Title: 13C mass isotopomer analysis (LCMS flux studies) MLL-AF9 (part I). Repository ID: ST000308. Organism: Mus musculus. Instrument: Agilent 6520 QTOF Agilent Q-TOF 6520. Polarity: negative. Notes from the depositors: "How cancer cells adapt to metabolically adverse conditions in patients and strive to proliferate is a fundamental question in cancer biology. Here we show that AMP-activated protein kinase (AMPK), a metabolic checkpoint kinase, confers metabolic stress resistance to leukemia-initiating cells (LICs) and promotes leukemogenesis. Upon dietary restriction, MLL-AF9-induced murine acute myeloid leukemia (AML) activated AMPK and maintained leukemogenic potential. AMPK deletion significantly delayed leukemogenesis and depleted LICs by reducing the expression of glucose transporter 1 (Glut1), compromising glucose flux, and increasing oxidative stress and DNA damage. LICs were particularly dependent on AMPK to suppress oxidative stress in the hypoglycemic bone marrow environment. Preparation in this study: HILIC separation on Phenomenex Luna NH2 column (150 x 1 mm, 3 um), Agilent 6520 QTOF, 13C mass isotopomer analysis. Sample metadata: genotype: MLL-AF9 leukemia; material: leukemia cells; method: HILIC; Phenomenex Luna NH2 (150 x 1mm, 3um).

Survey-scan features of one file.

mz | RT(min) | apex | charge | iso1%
728.541 | 7.73 | 2.5e3 | - | -
846.653 | 7.73 | 2.4e3 | - | -
345.089 | 7.73 | 2.1e3 | - | -
763.522 | 7.73 | 1.8e3 | - | -
610.486 | 7.73 | 1.5e3 | - | -
697.172 | 7.73 | 1.3e3 | - | -
769.538 | 7.74 | 1.3e3 | - | -
873.447 | 7.74 | 1.3e3 | - | -
912.568 | 7.76 | 2.6e3 | - | -
832.521 | 7.76 | 2.0e3 | - | -
826.591 | 7.78 | 4.1e3 | 1 | 59
600.501 | 7.78 | 2.1e3 | - | -
679.459 | 7.78 | 1.7e3 | 1 | 41
661.545 | 7.78 | 1.6e3 | - | -
852.607 | 7.79 | 2.0e3 | 1 | 68
789.534 | 7.79 | 1.4e3 | - | -
267.073 | 7.81 | 1.4e3 | - | -
700.497 | 7.81 | 1.3e3 | - | -
726.520 | 7.84 | 4.9e3 | 1 | 53
598.527 | 7.84 | 1.4e3 | - | -
701.510 | 7.86 | 2.6e3 | - | -
846.628 | 7.86 | 2.4e3 | - | -
720.494 | 7.86 | 1.9e3 | - | -
687.608 | 7.86 | 1.6e3 | - | -
788.526 | 7.88 | 2.8e3 | - | -
227.200 | 7.88 | 1.3e3 | - | -
702.536 | 7.89 | 2.4e3 | 1 | 65
648.468 | 7.89 | 2.4e3 | - | -
289.061 | 7.89 | 1.4e3 | - | -
789.540 | 7.91 | 1.6e3 | - | -
132.011 | 7.91 | 1.6e3 | - | -
762.513 | 7.93 | 4.6e3 | - | -
756.510 | 7.93 | 1.9e3 | 1 | 47
812.525 | 7.93 | 1.8e3 | 1 | 47
329.093 | 7.93 | 1.5e3 | - | -
258.920 | 7.96 | 3.1e3 | - | -
465.158 | 7.96 | 2.8e3 | - | -
864.562 | 7.96 | 2.7e3 | - | -
659.547 | 7.96 | 2.6e3 | - | -
631.506 | 7.96 | 2.3e3 | - | -
331.097 | 7.96 | 1.4e3 | - | -
850.649 | 7.96 | 1.2e3 | - | -
227.104 | 7.98 | 1.7e3 | - | -
331.103 | 7.98 | 1.3e3 | - | -
677.462 | 7.99 | 4.6e3 | - | -
806.530 | 7.99 | 4.5e3 | - | -
675.478 | 7.99 | 3.6e3 | - | -
718.459 | 7.99 | 2.5e3 | 1 | 60
645.451 | 7.99 | 1.6e3 | - | -
703.526 | 7.99 | 1.4e3 | 1 | 52
187.106 | 8.01 | 3.0e3 | - | -
215.032 | 8.01 | 1.3e3 | - | -
846.635 | 8.03 | 2.5e3 | - | -
674.486 | 8.04 | 1.8e3 | - | -
329.089 | 8.04 | 1.7e3 | - | -
270.974 | 8.06 | 6.0e3 | 1 | 17
807.536 | 8.06 | 2.1e3 | - | -
321.127 | 8.06 | 2.0e3 | - | -
834.539 | 8.06 | 1.4e3 | - | -
208.933 | 8.08 | 2.4e3 | - | -
232.924 | 8.08 | 2.4e3 | - | -
249.029 | 8.09 | 5.1e3 | - | -
829.573 | 8.09 | 4.1e3 | - | -
830.568 | 8.09 | 3.8e3 | - | -
849.649 | 8.09 | 2.0e3 | - | -
812.532 | 8.09 | 1.8e3 | - | -
790.553 | 8.09 | 1.7e3 | - | -
278.113 | 8.09 | 1.4e3 | - | -
756.527 | 8.13 | 1.9e3 | 1 | 39
286.929 | 8.13 | 1.6e3 | - | -
269.977 | 8.13 | 1.5e3 | - | -
633.503 | 8.14 | 2.8e3 | - | -
74.025 | 8.14 | 2.4e3 | - | -
831.571 | 8.14 | 2.0e3 | - | -
678.455 | 8.18 | 4.1e3 | - | -
217.117 | 8.18 | 2.6e3 | - | -
660.582 | 8.18 | 1.9e3 | - | -
226.968 | 8.18 | 1.3e3 | - | -
777.564 | 8.19 | 5.2e3 | - | -
808.521 | 8.19 | 4.4e3 | - | -
173.092 | 8.19 | 2.0e3 | - | -
277.073 | 8.19 | 1.3e3 | - | -
633.514 | 8.21 | 2.7e3 | - | -
261.055 | 8.21 | 1.9e3 | - | -
580.146 | 8.21 | 1.9e3 | - | -
657.570 | 8.21 | 1.6e3 | - | -
846.649 | 8.23 | 3.0e3 | - | -
577.488 | 8.23 | 1.7e3 | - | -
783.505 | 8.24 | 4.6e3 | - | -
958.570 | 8.24 | 3.5e3 | - | -
577.486 | 8.24 | 1.8e3 | - | -
208.937 | 8.24 | 1.5e3 | - | -
581.146 | 8.26 | 3.5e3 | - | -
848.650 | 8.28 | 3.0e3 | - | -
872.575 | 8.28 | 2.7e3 | - | -
635.523 | 8.29 | 3.6e3 | - | -
907.538 | 8.29 | 3.4e3 | 1 | 55
392.119 | 8.29 | 2.9e3 | - | -
308.085 | 8.29 | 1.4e3 | - | -
873.568 | 8.31 | 6.2e3 | 1 | 52
982.571 | 8.31 | 4.8e3 | - | -
935.557 | 8.31 | 2.9e3 | - | -
503.168 | 8.31 | 2.0e3 | 1 | 45
849.638 | 8.31 | 1.8e3 | - | -
932.555 | 8.33 | 3.8e3 | - | -
580.154 | 8.33 | 1.8e3 | - | -
789.530 | 8.33 | 1.5e3 | - | -
599.229 | 8.33 | 1.3e3 | - | -
329.089 | 8.33 | 1.3e3 | - | -
734.522 | 8.33 | 1.3e3 | - | -
249.027 | 8.34 | 4.7e3 | - | -
627.539 | 8.34 | 1.5e3 | - | -
765.556 | 8.36 | 3.3e3 | - | -
849.648 | 8.36 | 2.0e3 | - | -
650.463 | 8.36 | 2.0e3 | 1 | 60
215.070 | 8.38 | 4.2e3 | - | -
582.150 | 8.38 | 2.0e3 | - | -
223.011 | 8.38 | 1.8e3 | - | -
790.550 | 8.38 | 1.2e3 | - | -
626.535 | 8.39 | 3.0e3 | - | -
443.231 | 8.39 | 1.9e3 | - | -
309.081 | 8.41 | 5.1e3 | 1 | 17
293.034 | 8.41 | 3.9e3 | - | -
465.147 | 8.41 | 2.3e3 | - | -
148.990 | 8.43 | 4.9e3 | - | -
838.521 | 8.43 | 2.9e3 | - | -
889.572 | 8.43 | 2.0e3 | - | -
756.537 | 8.43 | 1.6e3 | - | -
768.530 | 8.43 | 1.6e3 | - | -
734.504 | 8.44 | 1.8e3 | - | -
650.459 | 8.46 | 2.1e3 | - | -
581.147 | 8.48 | 3.4e3 | - | -
198.989 | 8.48 | 1.6e3 | - | -
192.997 | 8.49 | 1.6e3 | - | -
677.538 | 8.49 | 1.4e3 | - | -
652.458 | 8.53 | 1.3e3 | - | -
249.032 | 8.54 | 4.9e3 | - | -
114.023 | 8.54 | 1.7e3 | - | -
701.504 | 8.56 | 1.3e3 | - | -
405.072 | 8.56 | 1.2e3 | - | -
188.045 | 8.58 | 6.2e3 | - | -
288.984 | 8.58 | 1.8e3 | - | -
599.228 | 8.58 | 1.7e3 | - | -
130.990 | 8.58 | 1.3e3 | - | -
283.261 | 8.59 | 2.8e3 | - | -
189.044 | 8.61 | 1.9e3 | - | -
796.540 | 8.61 | 1.4e3 | - | -
115.020 | 8.63 | 5.6e3 | - | -
495.187 | 8.63 | 1.6e3 | - | -
465.144 | 8.64 | 2.6e3 | - | -
443.234 | 8.64 | 2.0e3 | - | -
659.559 | 8.66 | 1.8e3 | - | -
387.069 | 8.68 | 1.7e3 | - | -
89.024 | 8.69 | 1.7e3 | - | -
445.222 | 8.69 | 1.4e3 | - | -
329.085 | 8.69 | 1.4e3 | - | -
205.017 | 8.73 | 4.9e3 | - | -
313.112 | 8.73 | 1.5e3 | - | -
218.992 | 8.74 | 1.6e3 | - | -
943.511 | 8.74 | 1.5e3 | 1 | 60
786.521 | 8.74 | 1.5e3 | - | -
242.076 | 8.74 | 1.3e3 | - | -
515.150 | 8.76 | 1.9e3 | - | -
820.556 | 8.76 | 1.8e3 | - | -
225.086 | 8.78 | 1.5e3 | - | -
893.499 | 8.78 | 1.4e3 | - | -
840.410 | 8.79 | 1.4e3 | - | -
365.053 | 8.79 | 1.3e3 | - | -
131.081 | 8.83 | 2.8e3 | - | -
678.462 | 8.83 | 1.9e3 | - | -
181.046 | 8.83 | 1.7e3 | - | -
109.040 | 8.86 | 4.8e3 | - | -
713.186 | 8.86 | 1.6e3 | - | -
826.600 | 8.86 | 1.4e3 | - | -
174.087 | 8.88 | 3.5e3 | - | -
445.129 | 8.88 | 1.9e3 | - | -
659.552 | 8.88 | 1.7e3 | - | -
401.110 | 8.88 | 1.4e3 | - | -
423.091 | 8.88 | 1.4e3 | - | -
249.029 | 8.89 | 5.1e3 | - | -
443.230 | 8.89 | 2.1e3 | - | -
830.580 | 8.89 | 2.0e3 | - | -
244.130 | 8.89 | 1.6e3 | - | -
445.225 | 8.89 | 1.4e3 | - | -
871.571 | 8.91 | 2.4e3 | - | -
582.256 | 8.91 | 2.3e3 | 1 | 40
401.053 | 8.91 | 1.5e3 | - | -
697.175 | 8.91 | 1.5e3 | - | -
190.069 | 8.91 | 1.4e3 | - | -
726.528 | 8.91 | 1.4e3 | - | -
523.109 | 8.91 | 1.4e3 | - | -
760.505 | 8.93 | 2.6e3 | - | -
577.490 | 8.93 | 1.6e3 | - | -
152.994 | 8.93 | 1.6e3 | - | -
190.071 | 8.93 | 1.6e3 | - | -
437.266 | 8.94 | 4.9e3 | - | -
848.647 | 8.94 | 2.8e3 | - | -
302.054 | 8.94 | 1.6e3 | - | -
365.134 | 8.96 | 4.1e3 | - | -
465.147 | 8.96 | 3.0e3 | - | -
